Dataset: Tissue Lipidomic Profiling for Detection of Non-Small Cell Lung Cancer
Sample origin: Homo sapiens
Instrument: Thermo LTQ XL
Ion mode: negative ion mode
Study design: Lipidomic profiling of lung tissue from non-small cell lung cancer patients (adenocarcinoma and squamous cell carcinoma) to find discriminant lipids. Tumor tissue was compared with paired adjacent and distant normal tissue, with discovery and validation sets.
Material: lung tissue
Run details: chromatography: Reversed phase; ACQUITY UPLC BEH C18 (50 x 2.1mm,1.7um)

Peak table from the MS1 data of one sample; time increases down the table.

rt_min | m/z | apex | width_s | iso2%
15.99 | 102.9552 | 5.3e4 | 12 | -
15.99 | 163.0598 | 4.9e4 | 10 | -
15.99 | 189.8877 | 4.8e4 | 11 | -
15.99 | 956.8644 | 4.6e4 | 17 | -
15.99 | 121.9424 | 4.6e4 | 15 | -
15.99 | 219.8445 | 4.3e4 | 12 | -
15.99 | 219.8776 | 4.1e4 | 11 | -
15.99 | 192.8892 | 4.1e4 | 11 | -
15.99 | 117.0072 | 3.8e4 | 15 | -
15.99 | 947.8393 | 3.6e4 | 12 | -
15.99 | 259.8155 | 3.6e4 | 12 | -
15.99 | 161.8842 | 3.5e4 | 35 | -
15.99 | 204.9923 | 3.5e4 | 21 | -
15.99 | 946.8348 | 3.5e4 | 10 | -
15.99 | 1123.9361 | 3.1e4 | 10 | -
15.99 | 496.1281 | 2.9e4 | 13 | -
15.99 | 378.1527 | 2.9e4 | 34 | -
15.99 | 218.8768 | 2.6e4 | 6 | -
16.01 | 295.0639 | 5.4e5 | 37 | -
16.01 | 146.9645 | 3.4e5 | 15 | -
16.01 | 136.0137 | 1.8e5 | 62 | -
16.01 | 162.8920 | 1.3e5 | 15 | -
16.01 | 103.9749 | 1.3e5 | 34 | -
16.01 | 116.9192 | 8.3e4 | 19 | -
16.01 | 306.9369 | 7.8e4 | 47 | -
16.01 | 223.9836 | 7.5e4 | 17 | -
16.01 | 155.0084 | 7.3e4 | 73 | -
16.01 | 172.9399 | 6.3e4 | 24 | -
16.01 | 129.9743 | 6.3e4 | 15 | -
16.01 | 185.0054 | 5.3e4 | 13 | -
16.01 | 230.9549 | 3.9e4 | 17 | -
16.01 | 211.8815 | 3.8e4 | 38 | -
16.01 | 202.0352 | 3.6e4 | 49 | -
16.01 | 183.0035 | 3.6e4 | 11 | -
16.01 | 226.9652 | 3.5e4 | 19 | -
16.01 | 104.9522 | 3.3e4 | 11 | -
16.01 | 221.0304 | 3.2e4 | 8 | -
16.01 | 494.1115 | 3.0e4 | 27 | -
16.01 | 920.8187 | 3.0e4 | 11 | -
16.01 | 166.0245 | 2.8e4 | 33 | -
16.01 | 111.0072 | 2.8e4 | 100 | -
16.01 | 117.9175 | 2.7e4 | 50 | -
16.01 | 195.8540 | 2.7e4 | 20 | -
16.03 | 378.9176 | 3.8e4 | 21 | -
16.03 | 1097.9195 | 3.7e4 | 11 | -
16.03 | 230.0313 | 2.9e4 | 85 | -
16.03 | 136.8707 | 2.8e4 | 15 | -
16.03 | 159.9777 | 2.7e4 | 53 | -
16.03 | 179.0198 | 2.6e4 | 33 | -
16.05 | 144.0263 | 3.1e5 | 24 | -
16.05 | 274.9814 | 9.5e4 | 30 | -
16.05 | 174.0006 | 4.2e4 | 31 | -
16.05 | 402.0646 | 3.6e4 | 20 | -
16.05 | 251.0918 | 2.7e4 | 14 | -
16.07 | 101.9792 | 9.6e4 | 36 | -
16.07 | 262.7682 | 4.0e4 | 38 | -
16.07 | 163.0248 | 3.1e4 | 48 | -
16.09 | 243.9522 | 4.1e4 | 25 | -
16.11 | 376.0853 | 1.3e5 | 59 | -
16.11 | 248.8486 | 6.4e4 | 32 | -
16.11 | 246.8517 | 4.9e4 | 26 | -
16.17 | 250.8464 | 3.5e4 | 31 | -
16.21 | 133.9981 | 3.9e5 | 41 | -
16.21 | 212.9098 | 1.9e5 | 46 | -
16.21 | 150.0011 | 2.6e4 | 119 | -
16.23 | 958.8793 | 4.0e4 | 15 | -
16.25 | 932.8643 | 4.3e4 | 21 | -
16.29 | 264.9337 | 4.9e4 | 44 | -
16.29 | 248.9490 | 4.0e4 | 80 | -
16.31 | 295.9496 | 4.3e4 | 52 | -
16.31 | 200.9625 | 2.7e4 | 24 | -
16.33 | 161.9770 | 3.6e4 | 36 | -
16.33 | 141.0882 | 2.9e4 | 60 | -
16.37 | 145.9981 | 3.1e5 | 21 | -
16.37 | 280.9659 | 3.1e4 | 81 | -
16.45 | 231.9830 | 3.1e4 | 50 | -
16.49 | 408.1714 | 3.0e4 | 36 | -
16.51 | 121.0279 | 2.4e5 | 11 | -
16.51 | 135.0297 | 1.7e5 | 7 | -
16.55 | 460.3295 | 2.6e4 | 56 | -
16.78 | 145.9981 | 3.2e5 | 14 | -
16.82 | 133.9981 | 3.5e5 | 14 | -
16.84 | 164.0088 | 7.9e4 | 62 | -
16.86 | 145.9982 | 3.0e5 | 64 | -
16.88 | 112.9809 | 3.1e4 | 26 | -
16.94 | 121.0279 | 2.3e5 | 18 | -
16.96 | 137.0229 | 1.1e5 | 447 | -
17.12 | 121.0279 | 2.3e5 | 8 | -
17.14 | 133.9981 | 3.1e5 | 11 | -
17.26 | 133.9981 | 3.1e5 | 6 | -
17.26 | 121.0279 | 2.2e5 | 11 | -
17.30 | 126.9035 | 1.7e5 | 42 | -
17.32 | 135.0297 | 1.5e5 | 13 | -
17.42 | 133.9981 | 3.0e5 | 16 | -
17.58 | 164.0087 | 6.4e4 | 18 | -
17.58 | 111.0072 | 2.7e4 | 20 | -
17.62 | 135.0297 | 1.4e5 | 14 | -
17.68 | 133.9981 | 2.8e5 | 12 | -
17.76 | 135.0297 | 1.4e5 | 5 | -
17.80 | 133.9981 | 2.9e5 | 5 | -
